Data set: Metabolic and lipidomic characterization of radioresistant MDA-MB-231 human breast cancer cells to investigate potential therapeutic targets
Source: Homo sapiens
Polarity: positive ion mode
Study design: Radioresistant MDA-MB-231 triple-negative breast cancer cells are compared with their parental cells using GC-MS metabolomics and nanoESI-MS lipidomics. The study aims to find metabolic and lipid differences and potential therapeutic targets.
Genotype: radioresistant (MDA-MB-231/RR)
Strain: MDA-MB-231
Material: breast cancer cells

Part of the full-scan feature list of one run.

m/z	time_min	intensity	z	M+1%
614.9	0.88	3.2e4	-	-
612.1	0.88	2.8e4	-	-
1032.9	0.88	2.5e4	-	-
724.4	0.88	2.4e4	-	-
622.6	0.88	2.3e4	-	-
685.1	0.88	2.2e4	-	-
811.6	0.88	2.0e4	-	-
762.4	0.88	3.3e4	-	-
522.6	0.88	2.6e4	-	-
895.3	0.88	2.5e4	-	-
773.5	0.88	2.0e4	-	-
609.0	0.88	4.3e4	-	-
578.3	0.88	4.0e4	-	-
746.5	0.88	3.1e4	-	-
563.8	0.88	2.5e4	-	-
591.6	0.88	2.3e4	-	-
641.8	0.88	2.1e4	-	-
744.3	0.88	2.0e4	-	-
769.3	0.88	2.0e4	-	-
684.1	0.89	2.5e4	-	-
706.5	0.89	2.5e4	-	-
762.6	0.89	2.9e4	-	-
718.5	0.89	2.8e4	-	-
823.4	0.89	2.4e4	-	-
798.5	0.89	2.4e4	-	-
565.2	0.89	2.4e4	-	-
605.0	0.89	2.3e4	-	-
504.5	0.89	2.3e4	-	-
808.3	0.89	2.2e4	-	-
688.0	0.89	2.1e4	-	-
480.6	0.89	2.1e4	-	-
782.6	0.89	3.3e4	-	-
598.8	0.89	2.8e4	-	-
580.9	0.89	2.4e4	-	-
823.2	0.89	2.2e4	-	-
1009.2	0.89	4.1e4	-	-
985.4	0.89	2.9e4	-	-
623.5	0.89	2.6e4	-	-
796.5	0.89	2.5e4	-	-
720.0	0.89	2.5e4	-	-
591.3	0.89	2.4e4	-	-
680.1	0.89	2.2e4	-	-
730.5	0.89	2.1e4	-	-
831.1	0.89	2.0e4	-	-
983.3	0.89	2.0e4	-	-
784.6	0.89	4.0e4	-	-
706.5	0.89	2.8e4	-	-
758.0	0.89	2.6e4	-	-
684.1	0.89	2.3e4	-	-
643.0	0.89	2.0e4	-	-
579.6	0.90	3.3e4	1	60
832.1	0.90	2.6e4	-	-
792.7	0.90	2.1e4	-	-
805.0	0.90	4.4e4	-	-
791.1	0.90	2.2e4	-	-
686.3	0.90	2.1e4	-	-
817.4	0.90	4.2e4	-	-
608.2	0.90	3.8e4	-	-
805.7	0.90	3.2e4	-	-
799.1	0.90	3.0e4	-	-
598.4	0.90	2.1e4	-	-
778.3	0.90	2.0e4	-	-
816.4	0.90	4.0e4	-	-
825.2	0.90	2.7e4	-	-
827.1	0.90	2.3e4	-	-
639.9	0.90	2.2e4	-	-
960.2	0.90	2.1e4	-	-
641.0	0.90	2.8e4	-	-
718.5	0.90	2.3e4	-	-
734.2	0.90	2.3e4	-	-
628.0	0.90	2.3e4	-	-
815.2	0.91	3.6e4	-	-
790.4	0.91	3.0e4	-	-
1168.6	0.91	2.4e4	-	-
1015.3	0.91	2.1e4	-	-
1058.0	0.91	2.0e4	-	-
720.3	0.91	3.5e4	-	-
986.6	0.91	3.1e4	-	-
599.0	0.91	2.9e4	-	-
1036.7	0.91	2.5e4	-	-
794.1	0.91	2.2e4	-	-
783.7	0.91	2.2e4	-	-
789.9	0.91	3.6e4	-	-
625.0	0.91	3.2e4	-	-
985.2	0.91	3.1e4	-	-
811.6	0.91	2.5e4	-	-
685.0	0.91	2.3e4	-	-
580.2	0.91	2.3e4	-	-
744.5	0.91	2.1e4	-	-
984.7	0.91	2.0e4	-	-
632.3	0.91	2.0e4	-	-
563.4	0.91	4.1e4	-	-
1008.6	0.91	2.3e4	-	-
835.4	0.91	2.1e4	-	-
693.2	0.91	2.1e4	-	-
1036.3	0.91	4.1e4	-	-
769.4	0.91	3.1e4	-	-
831.0	0.91	2.6e4	-	-
630.5	0.91	2.4e4	-	-
598.5	0.91	2.2e4	-	-
813.9	0.91	2.1e4	-	-
612.0	0.92	3.7e4	-	-
606.6	0.92	2.7e4	-	-
826.2	0.92	2.4e4	-	-
508.8	0.92	3.1e4	-	-
821.0	0.92	3.1e4	-	-
1035.8	0.92	3.0e4	-	-
777.4	0.92	2.2e4	1	76
763.2	0.92	2.2e4	1	71
566.3	0.92	2.1e4	-	-
733.9	0.92	2.1e4	-	-
778.6	0.92	2.0e4	-	-
810.6	0.92	2.8e4	-	-
798.8	0.92	2.6e4	-	-
480.6	0.92	2.6e4	-	-
834.2	0.92	2.6e4	-	-
749.5	0.92	2.2e4	-	-
1033.7	0.92	2.2e4	-	-
642.3	0.92	2.2e4	-	-
627.0	0.92	3.8e4	-	-
784.7	0.92	4.1e4	-	-
609.5	0.92	3.7e4	-	-
1014.4	0.92	3.3e4	-	-
687.2	0.92	3.3e4	-	-
775.0	0.92	3.1e4	-	-
704.5	0.92	3.0e4	1	54
721.3	0.92	2.8e4	1	42
791.4	0.92	2.5e4	-	-
613.6	0.92	2.3e4	-	-
631.0	0.92	2.2e4	-	-
640.5	0.92	2.1e4	-	-
537.2	0.93	2.9e4	-	-
815.8	0.93	2.8e4	-	-
822.3	0.93	2.7e4	-	-
896.9	0.93	2.6e4	-	-
693.2	0.93	2.6e4	-	-
833.8	0.93	2.6e4	-	-
623.0	0.93	2.5e4	-	-
639.1	0.93	2.3e4	-	-
680.4	0.93	2.1e4	-	-
639.6	0.93	2.0e4	-	-
593.4	0.93	2.8e4	-	-
896.0	0.93	2.8e4	-	-
798.4	0.93	2.6e4	-	-
663.3	0.93	2.1e4	-	-
758.7	0.93	4.2e4	-	-
594.1	0.93	3.7e4	-	-
782.7	0.93	3.5e4	1	69
585.3	0.93	3.0e4	-	-
784.3	0.93	2.9e4	-	-
592.2	0.93	2.5e4	-	-
675.9	0.93	2.4e4	-	-
1168.4	0.93	2.4e4	1	79
796.8	0.93	2.2e4	-	-
809.9	0.93	2.0e4	-	-
627.0	0.93	3.9e4	-	-
820.6	0.93	3.8e4	-	-
703.4	0.93	2.8e4	-	-
590.6	0.93	2.4e4	-	-
591.2	0.93	2.3e4	-	-
773.8	0.93	2.0e4	-	-
799.0	0.93	3.0e4	-	-
775.3	0.93	2.9e4	-	-
735.6	0.93	2.3e4	-	-
792.3	0.93	2.2e4	-	-
567.0	0.93	2.1e4	-	-
759.9	0.94	3.6e4	-	-
816.6	0.94	3.6e4	-	-
564.1	0.94	3.0e4	-	-
999.7	0.94	2.3e4	-	-
684.4	0.94	2.2e4	-	-
551.1	0.94	2.1e4	-	-
523.0	0.94	2.0e4	-	-
578.2	0.94	3.9e4	-	-
614.7	0.94	2.8e4	-	-
783.4	0.94	2.7e4	-	-
734.6	0.94	3.3e4	-	-
1036.1	0.94	3.2e4	-	-
986.1	0.94	2.6e4	-	-
806.5	0.94	2.6e4	-	-
1056.5	0.94	2.5e4	-	-
718.5	0.94	2.3e4	-	-
805.9	0.94	2.2e4	-	-
842.7	0.94	2.1e4	-	-
744.4	0.94	2.0e4	-	-
508.6	0.94	3.7e4	1	37
785.4	0.94	3.5e4	-	-
774.7	0.94	3.4e4	1	75
626.2	0.94	2.9e4	-	-
766.4	0.94	2.4e4	-	-
823.4	0.94	2.3e4	-	-
812.5	0.94	2.3e4	1	79
746.8	0.94	2.2e4	-	-
1035.8	0.94	2.2e4	-	-
840.7	0.94	2.1e4	-	-
592.8	0.95	4.2e4	-	-
894.9	0.95	2.9e4	-	-
719.9	0.95	2.8e4	-	-
591.0	0.95	2.6e4	-	-
522.3	0.95	2.6e4	-	-
627.4	0.95	2.4e4	-	-
686.0	0.95	2.3e4	-	-
721.8	0.95	2.3e4	-	-
623.3	0.95	2.0e4	-	-
564.3	0.95	3.0e4	-	-
985.9	0.95	2.5e4	-	-
1019.2	0.95	2.3e4	-	-
628.5	0.95	2.0e4	-	-
1030.7	0.95	2.0e4	-	-
1008.9	0.95	3.4e4	-	-
814.3	0.95	3.3e4	-	-
576.5	0.95	3.3e4	-	-
624.3	0.95	3.0e4	-	-
562.4	0.95	2.2e4	-	-
586.5	0.95	2.1e4	-	-
599.2	0.95	2.1e4	-	-
747.7	0.95	2.0e4	-	-
628.3	0.95	2.0e4	-	-
643.2	0.95	2.0e4	1	66
785.0	0.95	4.1e4	-	-
1036.4	0.95	3.0e4	-	-
808.5	0.95	3.0e4	-	-
796.9	0.95	2.8e4	-	-
1028.2	0.95	2.5e4	-	-
831.7	0.95	2.4e4	-	-
640.0	0.95	2.3e4	-	-
564.9	0.95	2.2e4	-	-
610.0	0.95	4.0e4	-	-
903.8	0.95	2.2e4	-	-
522.7	0.96	2.5e4	-	-
777.0	0.96	2.5e4	-	-
624.1	0.96	2.3e4	-	-
773.9	0.96	2.2e4	-	-
817.0	0.96	4.4e4	-	-
759.5	0.96	3.6e4	-	-
607.1	0.96	3.2e4	-	-
721.1	0.96	2.2e4	-	-
610.2	0.96	4.1e4	-	-
746.5	0.96	3.7e4	-	-
504.7	0.96	2.4e4	-	-
813.0	0.96	2.1e4	-	-
1007.3	0.96	2.1e4	-	-
586.2	0.96	2.0e4	-	-
758.7	0.96	4.5e4	-	-
563.4	0.96	3.5e4	-	-
768.4	0.96	3.2e4	-	-
985.6	0.96	2.9e4	-	-
687.1	0.96	2.7e4	-	-
774.4	0.96	2.6e4	-	-
640.8	0.96	2.5e4	-	-
484.9	0.96	2.1e4	-	-
671.2	0.96	2.0e4	-	-
523.2	0.96	2.6e4	-	-
746.7	0.96	2.5e4	-	-
597.0	0.96	2.2e4	-	-
824.5	0.96	2.1e4	-	-
632.7	0.96	2.1e4	-	-
595.3	0.97	4.4e4	-	-
576.2	0.97	4.3e4	-	-
818.0	0.97	3.8e4	-	-
532.2	0.97	3.5e4	-	-
796.3	0.97	2.4e4	-	-
825.0	0.97	2.3e4	-	-
824.1	0.97	2.1e4	-	-
785.8	0.97	3.8e4	-	-
608.4	0.97	3.4e4	-	-
824.6	0.97	3.2e4	-	-
1037.5	0.97	2.9e4	-	-
612.6	0.97	2.8e4	-	-
834.9	0.97	2.6e4	-	-
835.8	0.97	2.3e4	-	-
617.0	0.97	2.2e4	-	-
778.1	0.97	2.7e4	-	-
639.7	0.97	2.3e4	-	-
1015.0	0.97	2.3e4	-	-
842.7	0.97	2.1e4	-	-
687.6	0.97	2.1e4	-	-
830.8	0.97	2.1e4	-	-
812.4	0.97	2.6e4	-	-
809.5	0.97	2.1e4	-	-
810.3	0.97	2.1e4	-	-
836.8	0.97	2.1e4	-	-
562.6	0.97	2.0e4	-	-
814.6	0.97	3.3e4	-	-
758.2	0.97	2.7e4	-	-
615.0	0.97	2.5e4	-	-
596.4	0.97	2.2e4	-	-
777.9	0.97	2.2e4	-	-
1044.1	0.97	2.1e4	1	102
744.5	0.98	2.8e4	-	-
1042.1	0.98	2.5e4	-	-
684.0	0.98	2.2e4	-	-
825.5	0.98	2.0e4	-	-
732.8	0.98	4.2e4	-	-
822.6	0.98	2.8e4	-	-
577.3	0.98	2.2e4	-	-
590.3	0.98	2.2e4	-	-
809.0	0.98	2.2e4	1	77
943.8	0.98	2.1e4	-	-
642.4	0.98	2.2e4	-	-
631.3	0.98	2.1e4	-	-
613.1	0.98	3.2e4	-	-
822.3	0.98	2.5e4	-	-
828.4	0.98	2.1e4	-	-
672.1	0.98	2.0e4	-	-
774.4	0.98	2.9e4	-	-
537.3	0.98	2.3e4	-	-
813.9	0.98	2.1e4	-	-
808.1	0.98	2.0e4	-	-
586.2	0.98	2.0e4	-	-
800.2	0.99	4.4e4	-	-
832.0	0.99	3.1e4	-	-
835.1	0.99	2.4e4	-	-
806.1	0.99	2.3e4	-	-
531.8	0.99	2.2e4	-	-
791.3	0.99	2.2e4	-	-
1034.7	0.99	2.1e4	-	-
718.7	0.99	2.0e4	-	-
580.4	0.99	2.0e4	-	-
769.4	0.99	2.0e4	-	-
625.0	0.99	3.3e4	-	-
821.5	0.99	2.8e4	-	-
656.9	0.99	2.7e4	-	-
735.4	0.99	2.7e4	-	-
706.5	0.99	2.2e4	1	54
1039.8	0.99	2.1e4	-	-
828.1	0.99	2.0e4	-	-
817.1	0.99	4.1e4	-	-
850.8	0.99	2.3e4	-	-
1039.5	0.99	2.2e4	1	79
1008.6	0.99	2.2e4	-	-
844.2	0.99	2.0e4	1	60
1033.6	0.99	2.0e4	-	-
774.6	0.99	3.3e4	-	-
593.5	0.99	2.9e4	-	-
718.4	0.99	2.8e4	1	54
895.2	0.99	2.7e4	-	-
630.7	0.99	2.5e4	-	-
617.0	0.99	2.4e4	-	-
748.4	0.99	2.4e4	-	-
582.7	0.99	2.0e4	-	-
782.6	0.99	3.2e4	-	-
814.9	0.99	3.2e4	-	-
796.5	0.99	2.3e4	-	-
790.7	0.99	2.3e4	-	-
986.6	0.99	2.2e4	1	79
829.7	0.99	2.1e4	-	-
586.0	0.99	2.0e4	-	-
734.5	1.00	3.7e4	-	-
833.0	1.00	3.4e4	-	-
733.5	1.00	3.4e4	-	-
776.5	1.00	2.8e4	-	-
1033.1	1.00	2.3e4	-	-
685.0	1.00	2.3e4	-	-
644.8	1.00	2.3e4	-	-
537.2	1.00	2.2e4	-	-
985.3	1.00	3.5e4	-	-
1036.3	1.00	2.7e4	-	-
809.9	1.00	2.5e4	-	-
806.7	1.00	2.5e4	-	-
829.0	1.00	2.1e4	-	-
896.3	1.00	3.1e4	-	-
640.1	1.00	2.5e4	-	-
598.7	1.00	2.4e4	-	-
616.7	1.00	2.2e4	-	-
798.1	1.00	2.1e4	-	-
1039.3	1.00	2.0e4	-	-
577.6	1.00	3.0e4	-	-
1036.7	1.00	3.0e4	-	-
685.1	1.00	2.3e4	-	-
792.4	1.00	2.2e4	-	-
638.9	1.00	2.1e4	-	-
785.4	1.00	3.9e4	-	-
564.0	1.00	2.5e4	-	-
606.4	1.00	2.2e4	-	-
836.0	1.00	2.1e4	-	-
581.0	1.00	2.0e4	-	-
794.6	1.00	2.0e4	-	-
592.9	1.01	4.4e4	-	-
945.2	1.01	2.4e4	-	-
797.3	1.01	2.3e4	-	-
772.8	1.01	2.2e4	-	-
672.2	1.01	2.1e4	-	-
578.0	1.01	4.2e4	-	-
833.1	1.01	3.0e4	-	-
768.6	1.01	2.6e4	-	-
615.0	1.01	2.6e4	-	-
1041.5	1.01	2.5e4	-	-
719.6	1.01	2.3e4	-	-
783.7	1.01	2.2e4	-	-
623.8	1.01	2.1e4	-	-
820.5	1.01	3.9e4	1	62
622.9	1.01	2.6e4	-	-
987.0	1.01	2.9e4	-	-
721.4	1.01	2.6e4	1	47
613.5	1.01	2.0e4	-	-
732.3	1.01	3.9e4	-	-
733.7	1.01	3.9e4	-	-
522.4	1.01	3.0e4	-	-
792.4	1.01	2.8e4	-	-
